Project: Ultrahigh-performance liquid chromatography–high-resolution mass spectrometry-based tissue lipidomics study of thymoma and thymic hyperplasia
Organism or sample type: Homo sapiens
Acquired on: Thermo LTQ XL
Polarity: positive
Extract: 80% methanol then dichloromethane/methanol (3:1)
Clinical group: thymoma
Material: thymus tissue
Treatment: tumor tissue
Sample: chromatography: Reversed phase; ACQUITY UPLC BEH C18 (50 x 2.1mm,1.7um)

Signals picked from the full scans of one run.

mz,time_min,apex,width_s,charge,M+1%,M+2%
737.587,7.38,5.3e3,13,-,-,-
784.806,7.38,5.0e3,4,-,-,-
168.122,7.41,7.5e3,26,-,-,-
854.572,7.42,4.4e4,14,1,48,-
775.551,7.42,1.5e4,10,1,52,-
727.570,7.42,1.1e4,12,1,60,-
176.399,7.42,7.7e3,14,-,-,-
429.294,7.42,6.1e3,12,-,-,-
706.613,7.44,2.4e4,9,1,32,-
705.658,7.45,1.1e4,8,-,-,-
705.673,7.45,7.3e3,11,-,-,-
526.291,7.45,5.7e3,10,-,-,-
122.096,7.45,5.2e3,22,-,-,-
186.148,7.45,5.0e3,26,-,-,-
705.541,7.47,1.1e4,10,-,-,-
632.522,7.47,7.6e3,8,1,34,-
766.584,7.47,5.2e3,7,-,-,-
612.590,7.49,8.8e3,11,1,34,-
908.598,7.50,8.5e3,13,-,-,-
385.349,7.50,5.9e3,22,-,-,-
690.541,7.52,7.1e3,13,1,36,-
910.546,7.53,8.8e3,15,-,-,-
794.651,7.53,6.7e3,6,-,-,-
100.734,7.55,2.5e4,10,-,-,-
126.054,7.55,7.6e3,13,-,-,-
581.570,7.55,5.5e3,20,-,-,-
762.597,7.55,5.4e3,9,-,-,-
226.150,7.55,5.3e3,13,-,-,-
932.618,7.58,6.4e4,13,1,46,12
524.502,7.58,5.5e4,8,1,21,-
887.561,7.58,3.0e4,8,1,42,-
930.602,7.58,2.5e4,15,1,52,-
627.532,7.58,1.8e4,12,1,51,-
957.524,7.58,1.6e4,13,1,51,-
909.542,7.58,1.4e4,16,-,-,-
569.559,7.58,1.2e4,9,1,44,-
808.557,7.58,7.0e3,16,-,-,-
767.598,7.58,5.5e3,5,-,-,-
824.613,7.60,3.2e4,13,1,45,14
784.530,7.61,2.4e4,5,-,-,-
196.785,7.61,1.2e4,5,-,-,-
731.604,7.61,8.7e3,19,-,-,-
904.665,7.61,7.1e3,13,1,53,-
785.550,7.63,2.7e4,6,1,32,-
784.649,7.65,2.3e4,16,1,77,-
784.440,7.65,8.5e3,13,-,-,-
792.550,7.66,4.2e4,24,1,49,-
784.521,7.66,3.7e4,8,1,50,13
784.499,7.66,2.0e4,13,1,45,-
494.563,7.66,1.3e4,12,-,-,-
784.456,7.66,1.0e4,16,1,48,-
784.765,7.66,9.5e3,9,-,-,-
785.680,7.66,5.5e3,12,1,79,-
785.727,7.66,5.3e3,12,-,-,-
784.482,7.68,1.6e4,17,-,-,-
784.699,7.68,1.2e4,15,1,60,36
784.400,7.68,8.5e3,11,3,118,-
785.612,7.70,4.2e4,11,1,28,28
774.542,7.70,2.1e4,13,-,-,-
196.148,7.70,1.5e4,16,2,18,-
198.670,7.70,8.6e3,11,-,-,-
904.641,7.70,7.5e3,8,-,-,-
794.664,7.70,6.6e3,12,-,-,-
784.838,7.70,6.3e3,7,-,-,-
784.905,7.70,6.0e3,11,2,55,-
784.324,7.70,4.9e3,8,-,-,-
900.550,7.71,1.2e4,11,-,-,-
785.471,7.71,8.4e3,10,-,-,-
813.621,7.71,6.8e3,10,-,-,-
872.555,7.71,6.2e3,12,-,-,-
749.615,7.71,5.7e3,10,-,-,-
732.607,7.71,5.5e3,15,-,-,-
806.563,7.73,2.8e4,13,-,-,-
196.399,7.73,6.9e3,17,-,-,-
784.351,7.73,6.1e3,12,-,-,-
784.277,7.73,5.1e3,6,2,128,-
784.690,7.74,1.9e4,9,1,49,-
784.491,7.74,1.5e4,15,1,47,-
784.472,7.74,1.4e4,13,1,50,-
196.783,7.74,1.3e4,5,-,-,-
784.368,7.74,6.8e3,15,3,190,-
784.384,7.74,6.8e3,10,3,133,-
429.273,7.74,5.9e3,17,-,-,-
819.569,7.74,5.3e3,5,-,-,-
785.522,7.76,1.0e4,7,-,-,-
784.428,7.76,9.8e3,13,3,85,-
775.545,7.76,9.8e3,13,-,-,-
784.732,7.76,9.1e3,9,-,-,-
784.446,7.76,7.1e3,11,3,93,-
901.554,7.76,6.7e3,11,-,-,-
784.948,7.76,5.0e3,10,2,88,-
784.538,7.77,2.8e4,6,1,50,-
273.493,7.77,9.4e3,22,-,-,-
810.543,7.77,7.1e3,15,-,-,-
810.524,7.77,6.2e3,10,-,-,-
784.357,7.77,5.6e3,8,-,-,-
810.527,7.79,7.8e3,9,-,-,-
810.675,7.79,6.9e3,12,1,58,-
887.567,7.79,6.9e3,10,-,-,-
785.488,7.79,6.6e3,8,-,-,-
